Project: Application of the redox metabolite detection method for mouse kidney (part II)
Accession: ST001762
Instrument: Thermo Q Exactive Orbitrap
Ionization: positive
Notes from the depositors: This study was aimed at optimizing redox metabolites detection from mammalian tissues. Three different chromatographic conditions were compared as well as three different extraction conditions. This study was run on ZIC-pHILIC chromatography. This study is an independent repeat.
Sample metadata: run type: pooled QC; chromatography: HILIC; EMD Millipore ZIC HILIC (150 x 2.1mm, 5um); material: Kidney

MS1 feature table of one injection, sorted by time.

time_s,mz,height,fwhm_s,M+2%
8,265.179,5.1e4,96,-
10,837.772,6.7e4,94,-
10,228.101,4.7e4,72,-
11,862.785,5.2e4,96,-
13,834.754,6.4e4,25,-
13,237.169,3.7e4,24,-
14,156.138,6.1e4,96,-
14,400.306,4.4e4,13,-
17,151.012,1.0e5,100,-
17,235.180,4.1e4,7,-
19,149.013,2.0e5,103,-
19,256.175,4.7e4,87,-
19,186.185,4.4e4,96,-
19,260.906,4.3e4,87,-
20,188.176,4.1e4,84,-
23,168.138,4.2e4,36,-
23,138.091,4.0e4,84,-
25,288.195,4.0e4,45,-
25,282.839,3.9e4,15,-
25,209.165,3.8e4,40,-
25,223.063,3.5e4,60,-
26,161.165,4.5e4,24,-
26,846.753,3.4e4,9,-
28,880.827,5.1e4,93,-
28,198.001,3.5e4,28,-
28,215.164,3.5e4,30,-
29,194.154,4.2e4,70,-
29,250.086,3.5e4,16,-
31,890.814,3.8e4,18,-
31,214.253,3.6e4,42,-
34,74.080,1.2e5,7,-
34,253.179,4.7e4,76,-
35,74.094,1.6e5,24,-
37,464.144,4.5e4,94,-
37,284.149,3.5e4,13,-
37,287.222,3.5e4,16,-
37,570.457,3.4e4,18,-
38,173.154,3.7e4,22,-
40,147.080,3.5e4,30,-
41,109.101,4.2e4,72,-
43,408.368,4.3e4,96,-
43,195.088,4.1e4,18,-
44,740.675,4.0e4,46,-
44,257.222,3.4e4,14,-
49,98.071,1.1e5,9,-
49,262.165,3.4e4,30,-
50,88.112,3.5e4,19,-
52,155.154,6.6e4,43,-
52,929.835,5.7e4,97,-
53,83.060,4.9e4,22,-
53,140.082,4.4e4,45,-
53,118.068,3.7e4,43,-
53,220.199,3.7e4,70,-
55,115.112,4.0e4,15,-
55,203.143,3.4e4,12,-
58,201.160,3.7e4,82,-
59,853.804,4.3e4,31,-
59,156.991,3.5e4,24,-
59,170.117,3.5e4,61,-
65,254.175,4.8e4,93,-
65,168.123,4.5e4,79,-
65,99.055,3.7e4,61,-
65,890.815,3.5e4,20,-
67,235.180,4.7e4,75,-
67,215.164,3.6e4,37,-
67,115.112,3.6e4,8,-
67,533.386,3.5e4,13,-
67,388.342,3.4e4,17,-
68,308.279,5.4e4,79,-
68,105.954,3.7e4,24,-
70,344.316,3.7e4,49,-
71,74.098,2.9e5,39,-
71,154.086,3.4e4,9,-
76,356.222,4.0e4,42,-
77,144.175,4.5e4,42,-
77,189.148,4.2e4,39,-
77,288.195,3.7e4,25,-
79,415.042,6.4e4,69,-
79,300.201,4.9e4,66,-
79,462.296,4.6e4,33,-
79,415.211,4.2e4,63,-
79,230.175,4.1e4,87,-
79,284.149,3.9e4,39,-
79,142.086,3.8e4,16,-
80,309.227,3.6e4,36,-
82,324.217,5.2e4,90,-
82,172.097,3.6e4,42,-
82,220.177,3.4e4,15,-
83,223.063,3.5e4,10,-
86,341.397,4.3e4,90,-
88,344.892,4.1e4,81,-
91,237.225,3.5e4,24,-
92,417.040,4.0e4,48,-
92,358.980,3.6e4,42,-
94,103.955,7.1e4,87,-
94,145.985,5.1e4,48,-
94,338.884,4.8e4,82,-
94,209.165,3.6e4,25,-
94,214.253,3.5e4,27,-
94,237.169,3.5e4,19,-
95,344.316,3.4e4,13,-
95,294.264,3.4e4,24,-
97,159.157,3.8e4,90,-
98,74.099,8.6e4,15,-
98,127.087,5.8e4,76,-
98,129.102,4.9e4,40,-
100,336.105,3.8e4,40,-
101,313.176,4.5e4,88,-
104,788.552,3.8e5,18,-
104,339.289,3.2e5,6,-
104,834.527,3.2e5,9,-
104,603.534,3.0e5,7,-
104,860.541,2.4e5,7,-
104,387.290,1.6e5,7,-
104,601.520,1.5e5,4,-
104,778.512,1.4e5,6,-
106,599.503,3.8e5,7,-
106,902.395,3.6e5,7,-
106,885.366,3.5e5,7,-
106,928.589,3.3e5,7,-
106,900.558,3.2e5,7,-
106,651.535,3.0e5,7,-
106,876.559,3.0e5,6,-
106,575.504,2.8e5,6,-
106,623.503,2.7e5,7,-
106,771.514,1.7e5,6,-
106,625.518,1.6e5,6,-
106,662.573,1.6e5,6,-
106,698.556,1.4e5,10,-
107,576.465,4.5e5,7,-
107,537.507,3.3e5,15,-
107,538.519,3.2e5,12,-
107,880.583,2.8e5,12,-
107,518.493,2.0e5,9,-
109,716.521,4.4e5,17,-
109,538.164,2.9e5,12,-
109,862.627,2.8e5,19,-
109,852.553,2.7e5,15,-
109,489.356,2.7e5,4,-
109,408.273,2.2e5,10,-
109,91.067,1.9e5,19,-
109,85.170,1.8e5,13,-
109,85.394,1.7e5,13,-
109,85.393,1.4e5,10,-
109,92.395,1.4e5,12,-
109,82.278,1.3e5,7,-
109,82.279,1.3e5,9,-
110,537.166,4.6e5,13,-
110,796.581,4.5e5,16,-
110,88.286,3.9e5,15,-
110,92.733,3.9e5,13,-
110,684.202,3.8e5,13,-
110,84.507,3.5e5,9,-
110,860.613,3.4e5,13,-
110,844.524,3.3e5,42,-
110,90.954,3.3e5,12,-
110,90.065,3.1e5,17,-
110,92.843,2.4e5,17,-
110,399.251,2.3e5,20,-
110,92.509,2.3e5,15,-
110,87.840,2.2e5,13,-
110,789.556,2.2e5,20,-
110,92.844,2.1e5,17,-
110,91.066,2.1e5,13,-
110,87.841,2.0e5,12,-
110,92.285,2.0e5,16,-
110,90.176,2.0e5,19,-
110,86.728,1.8e5,15,-
110,92.283,1.8e5,15,-
110,92.957,1.8e5,10,-
110,85.398,1.8e5,13,-
110,92.396,1.5e5,10,-
110,90.843,1.4e5,9,-
110,89.393,1.3e5,10,-
110,85.174,1.3e5,10,-
110,92.619,1.3e5,12,-
110,90.842,1.2e5,10,-
110,92.956,1.1e5,7,-
112,84.508,4.4e5,32,-
112,90.066,4.3e5,17,-
112,685.202,4.2e5,9,-
112,774.599,4.1e5,9,-
112,84.620,4.1e5,16,-
112,90.956,4.0e5,13,-
112,754.537,3.8e5,15,-
112,92.731,3.2e5,19,-
112,88.288,2.9e5,13,-
112,84.950,2.6e5,16,-
112,81.728,2.4e5,23,-
112,87.173,2.4e5,13,-
112,87.287,2.3e5,17,-
112,90.730,2.2e5,13,-
112,822.562,2.2e5,7,-
112,762.541,2.2e5,13,-
112,87.511,2.1e5,20,-
112,84.949,2.1e5,15,-
112,87.510,2.0e5,12,-
112,86.726,1.9e5,13,-
112,201.641,1.9e5,20,-
112,90.178,1.9e5,19,-
